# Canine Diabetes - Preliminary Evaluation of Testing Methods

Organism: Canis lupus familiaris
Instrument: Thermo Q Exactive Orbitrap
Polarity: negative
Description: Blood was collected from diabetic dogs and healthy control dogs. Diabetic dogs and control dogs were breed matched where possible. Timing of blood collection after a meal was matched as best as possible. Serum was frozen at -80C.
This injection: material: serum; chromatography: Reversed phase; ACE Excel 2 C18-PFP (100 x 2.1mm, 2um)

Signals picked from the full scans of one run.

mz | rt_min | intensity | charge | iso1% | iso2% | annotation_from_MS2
165.0405 | 0.75 | 3.9e6 | 1 | 6 | - |
78.9183 | 0.75 | 3.3e6 | - | - | - |
80.9162 | 0.75 | 3.3e6 | - | - | - |
353.0899 | 0.75 | 9.3e5 | - | - | - |
163.0183 | 0.75 | 9.0e5 | - | - | - |
209.0304 | 0.75 | 7.9e5 | - | - | - |
122.9759 | 0.75 | 6.6e5 | - | - | - |
383.0999 | 0.75 | 6.3e5 | - | - | - |
555.1551 | 0.75 | 5.8e5 | - | - | - |
187.0376 | 0.75 | 5.6e5 | - | - | - |
195.9923 | 0.75 | 5.4e5 | - | - | - |
277.0370 | 0.76 | 1.6e7 | - | - | - |
163.0248 | 0.76 | 4.5e6 | 1 | 5 | - | C5H7O6-
276.0406 | 0.76 | 3.9e6 | - | - | - |
295.0475 | 0.76 | 3.4e6 | - | - | - |
132.9951 | 0.76 | 3.3e6 | - | - | - |
129.0195 | 0.76 | 1.8e6 | - | - | - | C5H5O4-
269.0511 | 0.76 | 1.6e6 | 1 | 7 | - |
292.0721 | 0.76 | 1.2e6 | - | - | - |
131.9987 | 0.76 | 8.5e5 | - | - | - |
275.0219 | 0.76 | 7.4e5 | - | - | - |
294.0515 | 0.76 | 7.3e5 | - | - | - |
154.8985 | 0.76 | 6.1e5 | - | - | - |
351.0738 | 0.76 | 5.3e5 | - | - | - |
457.1013 | 0.76 | 4.8e5 | - | - | - |
242.0512 | 0.76 | 4.5e5 | - | - | - |
323.0790 | 0.77 | 1.7e7 | 1 | 10 | - |
146.0459 | 0.77 | 6.7e6 | 1 | 6 | - |
322.0826 | 0.77 | 4.1e6 | - | - | - |
239.1149 | 0.77 | 3.2e6 | - | - | - |
233.0108 | 0.77 | 3.1e6 | - | - | - |
257.0544 | 0.77 | 1.7e6 | 1 | 18 | 35 |
138.9707 | 0.77 | 1.1e6 | - | - | - |
297.0737 | 0.77 | 6.2e5 | - | - | - |
185.0219 | 0.77 | 6.1e5 | - | - | - |
344.1021 | 0.77 | 5.9e5 | - | - | - |
204.9796 | 0.77 | 5.8e5 | - | - | - |
204.0043 | 0.77 | 5.5e5 | - | - | - |
174.0884 | 0.78 | 1.4e7 | 1 | 6 | - |
279.0528 | 0.78 | 1.3e7 | - | - | - |
164.0387 | 0.78 | 9.6e6 | - | - | - |
210.0652 | 0.78 | 3.4e6 | - | - | - |
278.0564 | 0.78 | 3.2e6 | - | - | - |
131.0827 | 0.78 | 2.0e6 | - | - | - |
232.0470 | 0.78 | 1.7e6 | - | - | - |
192.9886 | 0.78 | 1.6e6 | - | - | - |
200.0155 | 0.78 | 1.6e6 | - | - | - |
199.9692 | 0.78 | 1.0e6 | - | - | - |
212.0622 | 0.78 | 1.0e6 | - | - | - |
315.0934 | 0.78 | 9.0e5 | - | - | - |
232.0146 | 0.78 | 7.6e5 | - | - | - |
306.9684 | 0.78 | 6.8e5 | - | - | - |
179.0199 | 0.78 | 6.0e5 | - | - | - |
202.0122 | 0.78 | 5.8e5 | - | - | - |
234.0440 | 0.78 | 5.4e5 | - | - | - |
194.9857 | 0.78 | 5.0e5 | - | - | - |
221.9974 | 0.78 | 4.6e5 | - | - | - |
135.0300 | 0.79 | 7.9e7 | 1 | 4 | 1 |
126.9051 | 0.79 | 2.8e7 | - | - | - |
197.8080 | 0.79 | 3.7e6 | - | - | - |
195.8110 | 0.79 | 2.8e6 | - | - | - |
89.0240 | 0.79 | 1.8e6 | 1 | 4 | - |
199.8051 | 0.79 | 1.7e6 | - | - | - |
160.8420 | 0.79 | 1.6e6 | - | - | - |
146.9468 | 0.79 | 1.4e6 | - | - | - |
162.8392 | 0.79 | 1.3e6 | - | - | - |
75.0082 | 0.79 | 1.2e6 | - | - | - |
225.0255 | 0.79 | 6.7e5 | - | - | - |
271.0672 | 0.79 | 6.5e5 | - | - | - |
247.0071 | 0.79 | 5.2e5 | - | - | - |
148.9438 | 0.79 | 5.2e5 | - | - | - |
157.0367 | 0.80 | 4.8e7 | 1 | 4 | 1 |
193.0133 | 0.80 | 7.2e6 | - | - | - |
152.0484 | 0.80 | 6.3e6 | 1 | 5 | 33 |
195.0104 | 0.80 | 2.1e6 | - | - | - |
114.0309 | 0.80 | 9.8e5 | - | - | - |
247.0319 | 0.80 | 7.7e5 | - | - | - |
158.0337 | 0.80 | 6.3e5 | - | - | - |
152.0024 | 0.81 | 2.7e6 | 1 | 3 | 4 |
162.0772 | 0.81 | 2.4e6 | 1 | 6 | - |
206.0669 | 0.81 | 1.1e6 | - | - | - |
178.9835 | 0.81 | 7.7e5 | - | - | - |
97.0040 | 0.81 | 5.8e5 | - | - | - |
199.0379 | 0.83 | 3.3e7 | 1 | 7 | 33 |
209.0666 | 0.83 | 2.2e7 | 1 | 8 | 2 |
207.0509 | 0.83 | 4.3e6 | 1 | 8 | - | C7H11O7-
207.0146 | 0.83 | 3.8e6 | 1 | 8 | - | C6H7O8-
200.9652 | 0.83 | 3.6e6 | 1 | 5 | 2 |
82.9537 | 0.83 | 2.2e6 | - | - | - |
191.0199 | 0.83 | 1.7e6 | 1 | 8 | - |
110.9699 | 0.83 | 1.7e6 | - | - | - |
297.0463 | 0.83 | 9.3e5 | - | - | - |
282.0829 | 0.83 | 7.2e5 | 1 | 7 | - |
84.9507 | 0.83 | 6.9e5 | - | - | - |
180.0337 | 0.84 | 2.9e6 | - | - | - |
105.0192 | 0.84 | 2.4e6 | 1 | 4 | - | C3H5O4-
132.0303 | 0.84 | 2.4e6 | 1 | 5 | - | C4H6NO4-
110.9756 | 0.84 | 1.9e6 | - | - | - |
228.9963 | 0.84 | 6.0e5 | - | - | - |
149.0455 | 0.85 | 3.6e6 | 1 | 5 | - |
211.0281 | 0.85 | 7.7e5 | - | - | - |
72.9925 | 0.85 | 5.4e5 | - | - | - |
187.0473 | 0.86 | 2.8e6 | - | - | - |
220.9394 | 0.86 | 1.3e6 | 1 | 6 | 4 |
223.0239 | 0.86 | 8.4e5 | 1 | 6 | - |
269.0536 | 0.86 | 8.3e5 | 1 | 10 | 30 |
377.0855 | 0.86 | 7.8e5 | 1 | 12 | 30 |
75.0082 | 0.86 | 7.3e5 | - | - | - |
323.0730 | 0.86 | 5.3e5 | 1 | 8 | - |
431.1042 | 0.88 | 9.2e5 | 1 | 18 | - |
387.1144 | 0.88 | 8.7e5 | 1 | 15 | - |
179.0561 | 0.89 | 1.1e7 | 1 | 7 | 2 |
315.0415 | 0.90 | 5.3e6 | 1 | 12 | - |
343.9947 | 0.90 | 1.8e6 | - | - | - |
130.0622 | 0.90 | 1.2e6 | - | - | - |
274.1044 | 0.90 | 9.7e5 | 1 | 12 | - |
345.0018 | 0.90 | 7.0e5 | 1 | 16 | 17 |
157.0367 | 0.93 | 3.8e6 | 1 | 4 | - |
188.1040 | 0.93 | 1.9e6 | 1 | 7 | - |
291.0833 | 0.93 | 1.8e6 | 1 | 11 | 2 | EDTA, C10H16N2O8 [M-H]-
277.0421 | 0.93 | 9.5e5 | - | - | - |
103.0035 | 0.93 | 9.0e5 | 1 | 3 | - |
132.0303 | 0.93 | 8.9e5 | - | - | - |
182.0458 | 0.93 | 5.5e5 | - | - | - |
112.0516 | 0.93 | 4.7e5 | - | - | - |
119.0350 | 0.95 | 9.5e6 | 1 | 4 | 1 | C4H7O4-
206.1033 | 0.95 | 5.1e6 | 1 | 9 | 1 |
250.0931 | 0.95 | 3.9e6 | 1 | 10 | 2 |
340.0883 | 0.95 | 2.7e6 | 1 | 12 | 3 |
146.0823 | 0.95 | 2.0e6 | 1 | 6 | - |
196.0745 | 0.95 | 1.6e6 | 1 | 8 | 30 |
501.1940 | 0.95 | 4.8e5 | - | - | - |
173.0931 | 0.97 | 4.9e6 | 1 | 8 | - |
166.0179 | 0.97 | 2.4e6 | 1 | 4 | 4 |
102.0195 | 0.98 | 4.7e5 | - | - | - |
196.0285 | 0.99 | 5.5e5 | 1 | 5 | 4 | C5H10NO5S-
178.8803 | 1.01 | 1.5e6 | - | - | - |
180.8785 | 1.01 | 6.8e5 | - | - | - |
351.9971 | 1.01 | 4.7e5 | - | - | - |
201.1356 | 1.02 | 5.9e5 | - | - | - |
133.0143 | 1.06 | 6.4e6 | 1 | 4 | 1 | C4H5O5-
144.0302 | 1.06 | 6.3e5 | 1 | 7 | - | C5H6NO4-
156.9754 | 1.06 | 5.7e5 | 1 | 3 | 7 |
146.0459 | 1.07 | 9.7e5 | 1 | 6 | - |
124.9914 | 1.09 | 3.6e6 | 1 | 2 | 4 |
173.0567 | 1.09 | 1.2e6 | 1 | 6 | - | C6H9N2O4-
174.9560 | 1.11 | 1.1e6 | 1 | 4 | - |
160.8420 | 1.11 | 8.5e5 | 1 | 3 | 98 |
112.9856 | 1.13 | 1.5e7 | 1 | 2 | - |
119.0350 | 1.13 | 6.0e6 | 1 | 4 | 1 | C4H7O4-
220.9394 | 1.13 | 2.9e6 | 1 | 6 | - |
116.0717 | 1.13 | 6.1e5 | 1 | 5 | - |
169.0618 | 1.18 | 7.6e5 | - | - | - |
116.0353 | 1.19 | 1.3e6 | 1 | 3 | - |
263.0083 | 1.19 | 1.0e6 | 1 | 8 | - |
146.9830 | 1.19 | 7.7e5 | 1 | 3 | 33 |
89.0459 | 1.19 | 6.4e5 | - | - | - |
157.0117 | 1.20 | 1.6e6 | - | - | - |
96.9692 | 1.20 | 4.9e5 | - | - | - |
133.0142 | 1.21 | 1.0e7 | 1 | 5 | 1 |
201.0016 | 1.21 | 1.4e6 | 1 | 8 | - | C5H6NaO7-
129.0168 | 1.21 | 5.3e5 | - | - | - |
89.0239 | 1.23 | 2.7e8 | 1 | 3 | 1 |
187.0418 | 1.23 | 6.2e6 | 1 | 6 | - |
201.0379 | 1.23 | 4.9e6 | 1 | 7 | 2 |
87.0085 | 1.23 | 2.7e6 | 1 | 3 | - |
186.0455 | 1.23 | 1.6e6 | - | - | - |
146.0823 | 1.23 | 1.3e6 | - | - | - |
131.0462 | 1.23 | 9.5e5 | - | - | - |
149.0091 | 1.23 | 6.5e5 | - | - | - | C4H5O6-
177.0404 | 1.23 | 5.0e5 | - | - | - | C6H9O6-
119.0349 | 1.24 | 1.8e6 | - | - | - |
178.0543 | 1.26 | 7.4e5 | - | - | - |
187.1088 | 1.28 | 4.7e5 | 1 | 7 | - |
254.9816 | 1.29 | 2.8e6 | 1 | 8 | 4 |
187.0724 | 1.29 | 1.5e6 | 1 | 8 | - |
133.0507 | 1.29 | 5.0e5 | - | - | - |
133.0507 | 1.40 | 1.1e6 | 1 | 6 | - |
148.0438 | 1.41 | 2.5e6 | 1 | 5 | 4 |
243.0620 | 1.44 | 3.7e6 | 1 | 10 | 1 | Pseudouridine, C9H12N2O6 [M-H]-
333.0575 | 1.44 | 1.0e6 | 1 | 12 | - |
174.0407 | 1.44 | 8.4e5 | 1 | 6 | - |
147.0299 | 1.53 | 1.4e6 | 1 | 5 | 1 | C5H7O5-
272.0888 | 1.58 | 1.2e7 | 1 | 11 | 2 |
318.0941 | 1.58 | 1.0e7 | 1 | 13 | 2 |
362.0841 | 1.58 | 6.4e6 | 1 | 13 | 3 |
308.0655 | 1.58 | 2.7e6 | 1 | 11 | 31 |
370.0556 | 1.58 | 2.0e6 | 1 | 13 | 4 |
346.0889 | 1.58 | 6.6e5 | 1 | 12 | - |
591.1903 | 1.58 | 6.1e5 | 1 | 29 | 9 |
386.0816 | 1.58 | 6.1e5 | 1 | 15 | 2 |
391.0626 | 1.58 | 6.0e5 | 1 | 19 | - |
301.0678 | 1.58 | 5.3e5 | 1 | 13 | - |
129.0194 | 1.64 | 4.3e6 | 1 | 5 | 1 |
116.0353 | 1.67 | 7.2e5 | 1 | 6 | - |
208.9373 | 1.70 | 7.6e5 | - | - | - |
96.9598 | 1.73 | 6.4e6 | - | - | - |
160.0615 | 1.74 | 5.5e5 | 1 | 7 | - | C6H11NO4 [M-H]-
83.0246 | 1.78 | 8.6e5 | 1 | 3 | - |
89.0238 | 1.79 | 8.5e5 | - | - | - |
